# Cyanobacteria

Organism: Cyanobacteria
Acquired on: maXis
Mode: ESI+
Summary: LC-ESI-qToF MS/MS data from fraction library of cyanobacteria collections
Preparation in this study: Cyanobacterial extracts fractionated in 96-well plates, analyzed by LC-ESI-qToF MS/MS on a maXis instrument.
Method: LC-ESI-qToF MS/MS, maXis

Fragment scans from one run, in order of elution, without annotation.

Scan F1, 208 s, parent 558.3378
224.100 49
314.134 90
353.180 51
409.209 113
410.205 71
426.206 63
456.242 69
484.242 999
485.241 329
486.246 93

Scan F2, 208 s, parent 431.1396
207.098 999
208.101 89
261.143 147
269.012 137
271.011 151
303.152 120
331.183 91
349.198 214
428.273 87
429.121 178

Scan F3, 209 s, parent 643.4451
256.119 64
275.196 55
315.194 56
317.158 60
331.184 138
332.192 57
333.202 999
334.205 280
335.179 66
335.202 85

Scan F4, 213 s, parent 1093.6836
251.109 44
409.204 47
446.231 52
484.242 999
485.245 247
486.239 63
558.315 786
559.319 321
560.315 98
561.092 45

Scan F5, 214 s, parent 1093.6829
270.144 35
455.240 53
484.241 619
485.244 247
486.252 98
487.256 44
502.255 44
558.314 999
559.319 244
560.326 113

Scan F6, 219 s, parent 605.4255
163.113 84
239.137 80
295.187 999
296.190 317
313.196 119
322.687 99
333.203 937
334.153 92
334.206 394
335.212 198

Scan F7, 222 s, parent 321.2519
150.039 478
180.985 471
222.101 706
237.187 528
267.161 642
279.125 713
279.229 592
297.133 999
301.216 500
319.218 856

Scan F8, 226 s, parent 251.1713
95.086 999
123.118 420
126.088 420
152.049 453
163.131 428
171.070 479
175.153 529
179.142 865
197.134 428
225.187 629

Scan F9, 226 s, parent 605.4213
159.001 126
295.187 502
296.188 115
315.152 92
333.165 623
333.203 999
334.168 169
334.203 247
335.219 443
336.219 110

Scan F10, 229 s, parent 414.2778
106.013 298
119.083 854
127.035 361
223.168 328
237.009 253
274.212 933
279.131 282
290.210 999
300.159 435
335.217 406

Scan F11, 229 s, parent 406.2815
135.079 145
232.131 152
267.132 132
272.167 147
292.179 999
292.680 301
295.185 287
297.139 148
301.185 396
301.686 130

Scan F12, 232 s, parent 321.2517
137.037 538
162.972 582
169.021 504
223.167 694
240.986 504
249.075 625
260.174 547
277.214 999
279.124 556
279.229 869

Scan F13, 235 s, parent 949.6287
295.189 72
411.120 65
414.259 999
415.265 260
416.259 69
485.230 86
502.254 98
558.312 371
559.322 156
560.325 66

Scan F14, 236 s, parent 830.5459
136.071 104
175.092 133
180.066 92
345.202 178
484.240 184
502.250 282
503.252 120
558.313 999
559.318 518
560.314 200

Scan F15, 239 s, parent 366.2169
99.946 131
158.994 126
221.104 133
254.182 141
269.146 124
295.186 999
296.187 247
299.147 131
309.678 136
351.246 179

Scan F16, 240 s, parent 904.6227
295.183 152
330.172 185
345.201 181
369.260 126
388.169 159
409.210 166
457.269 135
502.247 228
558.315 999
559.316 303

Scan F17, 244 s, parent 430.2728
158.058 503
163.106 340
207.097 599
274.212 414
351.213 477
381.252 426
397.260 999
399.264 462
412.254 381
413.272 326

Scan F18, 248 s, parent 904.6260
166.966 94
174.085 102
485.016 94
486.205 134
502.257 107
558.312 999
559.317 415
560.320 132
574.117 106
617.656 104

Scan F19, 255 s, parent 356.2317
121.097 618
149.099 723
154.934 881
189.041 736
226.044 657
239.122 670
250.078 736
250.195 631
261.148 999
282.235 631

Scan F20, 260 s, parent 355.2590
123.120 477
138.089 457
237.110 672
255.125 464
275.201 496
279.191 496
287.154 581
315.149 490
334.164 509
353.266 999

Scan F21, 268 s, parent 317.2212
125.055 135
141.102 107
227.284 109
240.984 113
263.107 113
279.229 186
299.195 999
300.203 269
315.204 116
315.226 211

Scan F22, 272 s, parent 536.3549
150.087 252
168.098 274
171.113 313
189.121 259
203.100 276
242.148 671
309.179 999
348.188 520
366.223 348
462.257 257

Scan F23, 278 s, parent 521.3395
155.137 409
224.131 456
285.269 425
318.203 999
336.221 433
408.916 535
438.832 433
445.302 598
450.275 826
469.124 464

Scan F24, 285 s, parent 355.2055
149.057 75
179.185 52
261.179 90
278.908 43
303.180 43
325.180 999
326.184 179
327.183 60
353.265 79
353.304 51

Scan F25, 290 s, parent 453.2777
314.174 247
324.201 229
325.201 346
326.174 999
327.175 238
366.203 450
406.236 235
434.264 379
435.268 268
451.256 343

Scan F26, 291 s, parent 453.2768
221.151 370
280.110 754
326.173 475
327.170 375
366.203 999
367.205 495
406.232 398
434.265 485
451.202 403
451.308 552

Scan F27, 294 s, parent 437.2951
149.058 832
252.097 749
274.244 777
279.131 735
321.151 735
327.877 777
386.270 819
395.738 763
434.270 999
435.271 846

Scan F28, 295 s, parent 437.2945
119.088 860
198.143 833
231.244 763
310.155 763
343.919 929
360.408 888
367.163 929
386.047 860
402.279 763
435.287 999

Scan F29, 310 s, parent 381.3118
148.943 309
267.152 579
315.035 246
317.208 999
318.204 492
335.192 290
335.339 246
346.275 367
347.263 386
359.199 256

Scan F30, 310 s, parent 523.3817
166.049 463
168.102 490
180.067 500
189.140 454
232.178 481
345.152 518
395.255 744
407.303 618
451.284 999
498.988 472

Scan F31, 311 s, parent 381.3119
206.108 130
267.157 175
295.153 114
301.170 222
313.170 115
317.206 999
318.210 162
335.196 96
344.247 90
347.271 125

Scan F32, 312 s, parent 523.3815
147.081 657
229.194 749
232.138 723
235.843 631
245.180 999
322.697 644
336.142 684
426.183 684
443.263 644
451.287 723

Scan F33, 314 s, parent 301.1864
147.118 657
165.161 776
198.185 697
207.177 960
242.820 670
261.216 802
267.247 683
291.158 736
295.159 946
299.161 999

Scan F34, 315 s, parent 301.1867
97.099 540
164.096 530
167.173 540
204.107 561
207.178 999
258.249 530
263.131 795
267.159 601
267.248 877
268.256 612

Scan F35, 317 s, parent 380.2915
206.115 567
279.190 999
280.194 248
295.158 204
313.166 239
317.204 683
330.230 302
345.261 443
362.262 295
378.258 183

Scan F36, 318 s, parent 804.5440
295.157 690
296.160 80
301.171 41
313.169 479
314.169 91
331.178 119
526.325 107
551.361 999
552.364 270
553.369 48

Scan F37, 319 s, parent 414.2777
183.063 129
240.098 999
241.098 206
364.224 575
365.223 193
366.236 148
396.251 681
397.257 216
411.276 144
412.274 144

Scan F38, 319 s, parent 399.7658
215.105 213
244.121 303
272.144 999
317.204 524
318.213 292
334.123 247
355.704 225
384.247 228
397.136 210
397.296 247

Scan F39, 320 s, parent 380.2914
122.066 151
206.113 228
279.191 999
280.194 267
313.170 153
317.210 261
330.238 236
331.178 146
345.269 167
362.265 342

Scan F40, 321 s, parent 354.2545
109.098 33
118.942 29
134.986 29
154.172 34
154.964 34
279.107 35
279.192 999
295.157 39
297.107 41
329.136 37

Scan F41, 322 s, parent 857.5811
301.174 999
302.183 201
309.175 180
313.164 211
327.178 164
345.192 148
526.322 262
552.371 171
579.353 244
601.351 262

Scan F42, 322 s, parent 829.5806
301.172 334
302.178 63
380.278 63
414.260 48
473.194 40
569.346 45
573.343 999
574.347 451
575.345 103
579.365 122

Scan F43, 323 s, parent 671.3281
122.095 117
199.095 204
301.174 150
333.170 477
351.187 146
413.261 93
414.143 78
414.259 999
415.265 217
590.375 73

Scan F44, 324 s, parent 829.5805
301.173 457
398.262 84
415.267 62
526.323 64
573.342 999
574.344 340
575.346 156
576.345 64
577.324 51
579.364 184

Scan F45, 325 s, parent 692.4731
270.111 151
279.188 208
301.174 999
302.181 367
380.275 137
414.257 190
436.243 856
437.168 149
437.249 185
440.050 218

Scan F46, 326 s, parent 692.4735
301.174 999
302.182 308
320.255 124
357.175 141
398.265 150
414.262 188
436.241 854
437.246 202
440.056 258
536.365 110

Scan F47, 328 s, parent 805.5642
199.096 161
295.158 489
313.168 467
314.172 91
331.176 149
396.249 111
414.260 999
415.263 317
551.361 740
552.365 225

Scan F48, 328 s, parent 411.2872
105.067 118
199.093 311
231.084 208
240.098 209
281.137 239
342.242 157
364.223 538
382.233 98
396.250 999
397.251 132

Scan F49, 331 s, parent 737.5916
362.265 281
363.272 124
364.276 206
380.276 999
381.283 205
396.250 440
397.249 211
397.294 256
398.266 784
399.265 203

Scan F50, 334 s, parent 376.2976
103.054 219
121.063 263
277.212 206
279.191 999
293.208 408
301.170 159
313.165 209
344.257 971
345.261 489
365.172 211

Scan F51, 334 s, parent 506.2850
189.128 142
245.186 137
279.198 153
288.231 135
289.232 127
316.224 174
332.099 196
334.090 180
429.310 999
430.313 281

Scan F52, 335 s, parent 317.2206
180.100 252
207.177 362
235.098 260
251.885 240
269.147 284
280.107 280
287.157 268
298.183 232
301.207 305
315.192 999

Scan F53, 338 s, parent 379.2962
179.139 320
263.125 465
277.215 279
279.191 695
280.196 357
281.150 282
301.170 620
313.170 580
362.268 347
377.229 999

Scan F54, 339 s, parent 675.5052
109.098 81
200.078 87
206.131 100
301.173 999
302.176 293
321.145 103
335.169 82
380.279 98
397.288 143
419.020 82

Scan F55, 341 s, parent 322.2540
112.997 500
137.144 458
148.126 442
150.078 458
261.225 598
279.226 999
299.129 508
304.236 467
309.167 639
319.135 434

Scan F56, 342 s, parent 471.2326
126.123 655
200.077 599
229.115 588
283.191 610
313.180 822
373.265 999
394.226 688
407.269 888
432.968 622
440.901 599

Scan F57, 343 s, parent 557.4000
134.098 78
297.196 80
301.174 999
302.176 243
303.177 91
317.207 85
380.287 94
468.148 82
537.371 142
555.349 185

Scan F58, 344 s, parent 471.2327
183.123 424
271.180 401
345.252 469
371.168 447
373.282 530
374.281 424
391.166 469
401.158 386
407.258 999
420.286 401

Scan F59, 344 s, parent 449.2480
150.969 159
198.186 999
199.189 215
282.242 288
295.157 163
349.198 108
365.174 261
366.175 112
374.172 128
412.118 161

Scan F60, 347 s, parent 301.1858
168.076 257
175.152 247
207.175 237
209.187 999
210.188 263
225.180 237
239.158 340
248.152 247
253.092 237
258.270 273
